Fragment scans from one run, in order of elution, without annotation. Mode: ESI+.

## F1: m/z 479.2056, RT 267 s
strong (>30%): 479.202
medium (5-30%): 165.170 345.208 426.234 476.262 477.312
weak (<5%): 93.066 95.079 144.016 144.074 219.096 291.184 321.712 407.054 429.309 433.174 464.301 476.317

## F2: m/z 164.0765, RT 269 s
strong (>30%): 105.029 164.075
medium (5-30%): 106.032

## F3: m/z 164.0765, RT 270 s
strong (>30%): 105.030 164.076
medium (5-30%): 106.034

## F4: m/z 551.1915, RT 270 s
strong (>30%): 149.057 193.084
medium (5-30%): 105.031 150.059 341.103 548.377 549.353
weak (<5%): 194.089

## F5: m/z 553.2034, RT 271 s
strong (>30%): 553.205
medium (5-30%): 149.058 193.086 333.094 551.316
weak (<5%): 105.028 133.085 245.141 341.100 377.754 451.233 493.189 550.060 550.336 550.383 550.993 551.577 551.637

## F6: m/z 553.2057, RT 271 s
strong (>30%): 553.205
medium (5-30%): 333.093 551.325
weak (<5%): 89.052 133.082 149.057 166.093 221.137 232.125 261.108 293.208 334.095 431.168 550.057 550.334 550.633 551.568 551.650

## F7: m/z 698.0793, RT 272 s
strong (>30%): 399.179 698.075
medium (5-30%): 101.054 133.081 177.111 337.100 365.131 400.181 401.189 451.228 623.608 694.964 695.327 695.403 696.064 696.332 696.420
weak (<5%): 89.052

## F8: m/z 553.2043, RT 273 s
strong (>30%): 553.203
medium (5-30%): 89.055 388.308 551.325 551.656
weak (<5%): 102.062 106.048 133.080 177.114 203.114 221.133 245.138 265.168 333.093 407.219 431.169 549.991 550.317

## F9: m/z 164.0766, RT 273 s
strong (>30%): 105.029 164.077
medium (5-30%): 106.033

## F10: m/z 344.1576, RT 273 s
strong (>30%): 163.073
medium (5-30%): 105.029 164.076

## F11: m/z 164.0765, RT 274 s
strong (>30%): 105.029 164.077
medium (5-30%): 106.032

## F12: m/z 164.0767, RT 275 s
strong (>30%): 105.029 164.076
medium (5-30%): 106.032

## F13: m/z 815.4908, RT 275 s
strong (>30%): 815.487
medium (5-30%): 133.083 813.005 813.510
weak (<5%): 87.039 89.055 131.068 144.074 165.087 166.088 175.094 177.110 199.123 221.139 247.205 291.233 451.229 812.472

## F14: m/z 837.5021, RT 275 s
strong (>30%): 837.499
medium (5-30%): 835.016 835.526
weak (<5%): 87.039 89.055 121.062 133.082 166.088 175.095 177.109 199.124 221.138 291.232 365.137 407.203 661.393 804.999 834.493

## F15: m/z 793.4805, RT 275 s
strong (>30%): 793.473
medium (5-30%): 133.083 790.995 791.495
weak (<5%): 87.039 89.054 131.066 166.087 175.094 177.110 199.125 221.138 243.152 247.204 265.163 273.223 291.232 790.463

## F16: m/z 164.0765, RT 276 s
strong (>30%): 105.029 164.077
medium (5-30%): 106.033

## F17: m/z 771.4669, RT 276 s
strong (>30%): 771.461
medium (5-30%): 133.082 177.110 768.976 769.481
weak (<5%): 89.054 124.078 131.065 155.099 166.086 188.102 199.124 221.137 247.207 254.139 291.231 292.233 768.451

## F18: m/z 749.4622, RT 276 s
strong (>30%): 89.054 133.083 177.112 221.137 291.233 746.441 746.965 747.470
medium (5-30%): 87.039 124.078 127.145 155.095 199.124 210.116 243.150 247.205 265.162 738.456

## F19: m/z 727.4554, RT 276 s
strong (>30%): 89.055 133.083 177.111 221.137 291.231 724.423 724.953 725.455
medium (5-30%): 87.040 121.063 155.097 165.090 175.095 199.125 243.152 247.204 265.164 309.191

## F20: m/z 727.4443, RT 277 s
strong (>30%): 727.434
medium (5-30%): 133.082 724.955 725.459
weak (<5%): 87.039 89.055 155.096 175.096 177.111 188.100 199.125 221.138 243.151 247.207 265.166 291.233 292.236 724.427

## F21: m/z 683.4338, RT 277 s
strong (>30%): 89.055 133.083 177.111 199.124 221.138 291.232 365.136 680.928 681.429
medium (5-30%): 87.040 121.061 155.098 165.089 243.151 247.204 366.139 680.399 681.933

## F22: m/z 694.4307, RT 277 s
strong (>30%): 89.054 133.083 166.087 177.109 247.204 254.144 291.233 451.231 691.398 694.432
medium (5-30%): 85.095 144.076 210.116 232.130 298.171 311.203 333.214 691.900

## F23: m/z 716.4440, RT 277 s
strong (>30%): 89.054 133.083 166.087 177.110 276.156 291.232 713.408 713.909 714.406 716.445
medium (5-30%): 188.102 210.113 232.129 247.206 254.141 311.201 333.215 355.230

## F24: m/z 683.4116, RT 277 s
strong (>30%): 683.409
medium (5-30%): 133.082 680.929 681.431
weak (<5%): 89.054 155.097 177.110 188.102 199.125 221.138 243.150 247.205 265.165 291.230 365.137 366.139 672.419 680.395

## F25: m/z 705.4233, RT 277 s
strong (>30%): 705.421
medium (5-30%): 133.083 365.136 366.138 702.945 703.443
weak (<5%): 89.054 166.088 177.110 199.126 221.138 243.151 247.204 265.165 291.233 292.234 694.433 702.413

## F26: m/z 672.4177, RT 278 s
strong (>30%): 89.055 133.083 144.074 166.089 177.109 291.231 311.200 355.230 669.381 669.883 670.384 672.417
medium (5-30%): 188.102 232.130 276.156 333.214 407.203 495.256

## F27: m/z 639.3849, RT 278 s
strong (>30%): 639.383
medium (5-30%): 636.904 637.405
weak (<5%): 85.096 89.055 133.082 155.097 165.089 177.111 199.123 221.138 243.150 247.205 265.164 291.231 628.389 628.891 636.375

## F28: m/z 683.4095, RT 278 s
strong (>30%): 683.409
medium (5-30%): 680.926
weak (<5%): 89.055 124.076 133.083 166.087 177.111 199.123 221.138 247.206 265.164 291.235 365.140 366.139 650.904 672.420 680.397 681.430

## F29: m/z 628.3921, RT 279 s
strong (>30%): 89.055 133.083 144.073 166.088 177.111 188.103 210.115 232.132 247.205 254.141 291.231 625.357 625.858 626.364 628.388
medium (5-30%): 333.215 407.208 451.229

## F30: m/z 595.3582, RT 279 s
strong (>30%): 595.356
weak (<5%): 85.096 89.055 121.061 133.082 155.097 165.088 177.110 199.124 221.137 243.150 247.206 291.233 584.365 584.873 592.348 592.878 593.379

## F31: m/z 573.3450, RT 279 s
strong (>30%): 573.343
weak (<5%): 89.054 121.060 133.083 155.097 165.088 166.089 177.110 199.124 221.139 247.207 265.162 291.234 562.853 570.335 570.666 570.860 571.363

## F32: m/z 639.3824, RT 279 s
strong (>30%): 639.383
medium (5-30%): 636.904 637.406
weak (<5%): 87.039 89.055 102.064 124.077 133.081 155.097 166.087 177.110 199.125 221.136 247.206 265.165 291.230 495.256 636.377

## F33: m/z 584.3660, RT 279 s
strong (>30%): 133.081 188.103 581.332 582.336
medium (5-30%): 85.097 89.056 166.089 177.113 210.120 221.139 232.129 247.202 254.144 291.232 311.199 333.212 451.230 495.255

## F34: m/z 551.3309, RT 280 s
strong (>30%): 551.330
medium (5-30%): 133.083
weak (<5%): 85.097 89.056 121.060 155.095 165.089 177.110 199.125 221.141 232.126 243.153 291.231 540.342 540.839 548.320 548.846 549.354

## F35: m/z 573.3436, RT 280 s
strong (>30%): 573.344
weak (<5%): 89.054 133.083 166.090 177.111 188.103 199.124 209.116 221.137 247.203 254.146 291.229 540.837 562.849 570.337 570.863 571.004 571.348

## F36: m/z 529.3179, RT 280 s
strong (>30%): 529.317
medium (5-30%): 89.054 133.083
weak (<5%): 85.096 121.061 124.079 146.090 155.099 165.090 166.088 177.110 183.169 221.137 247.207 291.233 526.308 526.836 527.317

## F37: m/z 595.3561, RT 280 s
strong (>30%): 595.355
weak (<5%): 89.053 121.061 133.083 134.088 155.097 165.090 177.110 221.133 247.204 291.232 584.363 592.349 592.421 592.839 592.879 593.341 593.381

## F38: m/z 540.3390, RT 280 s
strong (>30%): 89.055 133.081 144.076 163.073 165.090 166.088 177.109 188.102 210.116 232.129 247.204 289.188 451.230 452.229 537.314 540.338
medium (5-30%): 311.199 538.341

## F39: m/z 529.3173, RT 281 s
strong (>30%): 529.317
medium (5-30%): 133.082 183.172
weak (<5%): 85.095 89.056 165.089 177.112 199.123 201.184 221.138 232.129 291.232 518.323 526.313 526.641 526.823 526.973 527.318

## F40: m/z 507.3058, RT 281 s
strong (>30%): 507.304
medium (5-30%): 429.319
weak (<5%): 85.096 89.055 121.059 133.080 144.072 155.097 165.090 177.109 247.205 430.321 433.242 496.811 504.294 504.355 504.802 505.319

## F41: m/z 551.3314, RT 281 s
strong (>30%): 551.330
medium (5-30%): 133.083 177.111 549.340
weak (<5%): 85.095 89.055 121.061 124.076 144.079 155.097 165.093 221.140 291.237 473.346 540.844 548.324 548.380 548.820

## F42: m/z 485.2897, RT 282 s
strong (>30%): 485.291
medium (5-30%): 133.082 482.284
weak (<5%): 85.096 89.053 124.080 166.088 168.103 188.100 193.142 221.137 295.226 327.256 407.336 411.231 482.783 483.290 483.375

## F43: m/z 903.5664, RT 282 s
strong (>30%): 903.564
weak (<5%): 131.069 133.083 221.140 247.213 248.211 529.314 575.267 576.945 734.445 816.479 817.499 899.503 899.614 900.601 901.478 901.520 901.561

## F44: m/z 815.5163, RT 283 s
strong (>30%): 815.512
weak (<5%): 89.057 177.113 239.102 351.215 479.337 572.291 631.401 729.396 730.411 811.372 811.562 812.482 812.562 813.472 813.577 813.871 813.980

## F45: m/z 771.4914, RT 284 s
strong (>30%): 771.486
medium (5-30%): 769.363
weak (<5%): 89.058 99.111 133.080 161.111 193.100 223.135 297.214 441.253 475.271 477.287 656.363 767.552 768.484 768.923 769.452 769.543

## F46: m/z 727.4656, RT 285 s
strong (>30%): 727.461
weak (<5%): 89.056 127.144 133.084 177.119 269.154 275.202 297.250 319.228 365.129 375.201 397.244 431.238 433.288 437.214 478.136 724.500 725.453

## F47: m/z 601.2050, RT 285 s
strong (>30%): 601.205
medium (5-30%): 381.095
weak (<5%): 221.137 233.077 234.077 254.140 365.134 382.098 383.104 422.366 479.165 480.178 517.365 518.367 598.383 599.345 599.384

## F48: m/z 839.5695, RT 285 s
strong (>30%): 839.569
medium (5-30%): 837.557
weak (<5%): 89.055 165.056 177.116 297.261 313.276 319.151 319.227 376.279 469.336 818.607 835.516 835.616 836.491 836.562 836.648 837.431

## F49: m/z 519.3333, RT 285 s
strong (>30%): 517.374 519.332
weak (<5%): 89.057 133.083 516.356

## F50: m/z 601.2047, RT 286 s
strong (>30%): 601.205
weak (<5%): 133.083 177.111 233.077 265.166 381.097 382.099 479.171 480.169 597.382 598.382 599.345 599.389

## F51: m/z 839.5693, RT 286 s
strong (>30%): 839.570
medium (5-30%): 837.554
weak (<5%): 87.041 133.083 291.196 419.287 543.354 545.321 551.269 690.763 771.481 835.450 835.505 835.543 835.622 836.463 836.623

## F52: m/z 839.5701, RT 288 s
strong (>30%): 839.569
weak (<5%): 835.616 837.557

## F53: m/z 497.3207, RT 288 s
strong (>30%): 497.321
weak (<5%): 87.036 89.055 99.113 124.075 127.141 133.081 134.085 177.110 183.210 188.105 221.131 289.163 486.330 486.831 494.310 494.838 495.305

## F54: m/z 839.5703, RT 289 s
strong (>30%): 839.570
weak (<5%): 835.621 836.622 837.555

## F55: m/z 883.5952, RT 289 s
strong (>30%): 883.595
weak (<5%): 89.058 519.339 879.647 880.654 881.534 881.588

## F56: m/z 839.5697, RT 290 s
strong (>30%): 839.570
weak (<5%): 835.619 836.611 837.554

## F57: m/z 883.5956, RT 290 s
strong (>30%): 883.596
weak (<5%): 879.651 880.649 881.553 881.581

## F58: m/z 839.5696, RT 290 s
strong (>30%): 839.569
weak (<5%): 835.616 836.623 837.549

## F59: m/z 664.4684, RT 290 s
strong (>30%): 664.469
medium (5-30%): 661.445
weak (<5%): 662.455

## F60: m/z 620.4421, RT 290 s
strong (>30%): 620.442
medium (5-30%): 540.005 617.421
weak (<5%): 245.934 477.990 558.015 618.430

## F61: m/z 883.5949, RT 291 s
strong (>30%): 883.594
weak (<5%): 133.080 862.623 879.639 880.637 881.527 881.642

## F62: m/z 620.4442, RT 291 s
strong (>30%): 620.443
medium (5-30%): 540.005 617.425
weak (<5%): 475.993 477.991 558.019

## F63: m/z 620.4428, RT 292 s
strong (>30%): 620.443
medium (5-30%): 540.006
weak (<5%): 393.973 477.988 558.016 617.427

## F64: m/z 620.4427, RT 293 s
strong (>30%): 620.443
weak (<5%): 540.006 617.425

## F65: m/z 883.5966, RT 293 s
strong (>30%): 883.595
weak (<5%): 879.644 880.647 881.569 881.651

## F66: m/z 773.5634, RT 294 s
strong (>30%): 133.084 773.562
medium (5-30%): 89.054 117.086 134.087 177.110 183.208 221.138 265.166 271.263 309.188 315.291 441.270 591.362
weak (<5%): 85.096 99.112 161.117 227.238

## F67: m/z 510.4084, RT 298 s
strong (>30%): 89.055 133.083 177.111 327.202
medium (5-30%): 85.096 99.113 113.128 127.145 134.088 178.115 183.209 221.138 239.148 271.263 283.177 315.291 328.206 510.405

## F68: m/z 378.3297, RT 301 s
strong (>30%): 89.054 133.083 195.121
medium (5-30%): 85.097 107.067 134.088 151.093 177.109 183.209 196.127 378.329
weak (<5%): 113.129 141.160 227.236

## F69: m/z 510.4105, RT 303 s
strong (>30%): 89.055 133.083 177.110 327.201
medium (5-30%): 85.096 99.112 113.129 117.086 134.087 183.210 221.137 227.238 239.149 271.264 283.175 315.289 328.206 510.409

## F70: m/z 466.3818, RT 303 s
strong (>30%): 89.054 133.083 177.111 283.176
medium (5-30%): 85.096 99.113 107.066 127.144 134.084 183.212 195.121 221.133 239.146 271.261 284.181 315.291 421.343 466.383

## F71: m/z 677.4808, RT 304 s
strong (>30%): 677.480
medium (5-30%): 365.139
weak (<5%): 89.055 305.165 337.108 338.109 347.264 355.277 365.097 366.138 369.348 436.324 577.349 647.448 674.430 675.413 675.457 675.518

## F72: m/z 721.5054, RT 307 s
strong (>30%): 721.508
weak (<5%): 197.115 337.107 365.140 717.550 718.461 718.780 719.444

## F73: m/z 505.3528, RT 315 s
strong (>30%): 502.381 505.350
medium (5-30%): 503.386
weak (<5%): 225.110 337.162 493.684 503.341

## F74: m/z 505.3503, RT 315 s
strong (>30%): 505.351
medium (5-30%): 502.380
weak (<5%): 89.054 99.038 133.085 183.137 201.152 231.952 256.173 270.203 305.205 471.829 485.325 501.371 503.273 503.334 503.393 503.847

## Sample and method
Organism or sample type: Homo sapiens
Instrument: maXis
Sample: clinical group: healthy; material: skin
Project: DrugMetabolism
Keywords: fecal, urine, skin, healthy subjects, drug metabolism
